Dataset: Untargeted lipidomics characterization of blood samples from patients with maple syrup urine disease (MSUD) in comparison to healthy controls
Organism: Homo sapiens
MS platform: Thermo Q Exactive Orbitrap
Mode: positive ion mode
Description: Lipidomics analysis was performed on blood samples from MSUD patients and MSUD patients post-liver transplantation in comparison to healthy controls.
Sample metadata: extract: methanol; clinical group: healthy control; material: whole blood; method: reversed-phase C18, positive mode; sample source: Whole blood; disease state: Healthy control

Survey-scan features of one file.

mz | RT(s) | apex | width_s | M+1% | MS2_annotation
857.7385 | 210 | 6.8e5 | 6 | - |
870.7532 | 211 | 4.8e7 | 4 | 62 | TG 52:5, C55H96O6 [M+NH4]+
794.7218 | 211 | 4.2e7 | 4 | 55 |
768.7057 | 211 | 1.6e7 | 5 | 53 |
920.7685 | 211 | 6.7e6 | 5 | 67 |
832.7375 | 211 | 2.8e6 | 5 | 65 |
946.7836 | 211 | 1.6e6 | 4 | - |
911.7829 | 211 | 7.6e5 | 5 | - |
521.4559 | 211 | 4.5e5 | 5 | - |
495.4404 | 211 | 4.5e5 | 6 | 30 |
941.8296 | 211 | 4.2e5 | 9 | - |
847.7566 | 212 | 5.1e7 | 4 | - |
821.7409 | 212 | 3.8e7 | 5 | - |
896.7684 | 212 | 3.0e7 | 5 | 63 |
922.7838 | 212 | 1.2e7 | 4 | 61 |
858.7533 | 212 | 2.9e6 | 5 | 63 | TG 51:4, C54H96O6 [M+NH4]+
884.7689 | 212 | 1.9e6 | 4 | 62 |
782.7222 | 212 | 1.6e6 | 4 | 57 | C48H96NO6+
851.7067 | 212 | 5.1e5 | 7 | - |
841.6659 | 212 | 4.1e5 | 4 | - |
872.7685 | 214 | 1.2e8 | 4 | 61 |
898.7836 | 214 | 4.5e7 | 5 | 60 |
861.7713 | 214 | 5.2e6 | 5 | - |
835.7561 | 214 | 3.9e6 | 5 | - |
942.8475 | 214 | 1.9e6 | 7 | - |
948.7984 | 214 | 1.8e6 | 5 | 68 |
809.7404 | 214 | 1.7e6 | 4 | - |
913.7968 | 214 | 1.7e6 | 5 | - |
956.8622 | 214 | 1.4e6 | 5 | - |
798.7446 | 214 | 1.0e6 | 4 | - |
939.8139 | 214 | 6.7e5 | 6 | - |
968.8630 | 214 | 6.1e5 | 5 | 67 |
982.8793 | 214 | 4.1e5 | 5 | - |
875.7879 | 215 | 1.3e8 | 4 | - |
848.7686 | 215 | 1.2e8 | 5 | 59 |
822.7526 | 215 | 4.8e7 | 5 | 57 | TG 48:1, C51H96O6 [M+NH4]+
924.7990 | 215 | 1.4e7 | 5 | 60 |
944.8630 | 215 | 3.9e6 | 4 | 65 |
958.8783 | 215 | 2.9e6 | 4 | 63 |
918.8465 | 215 | 2.7e6 | 7 | 61 |
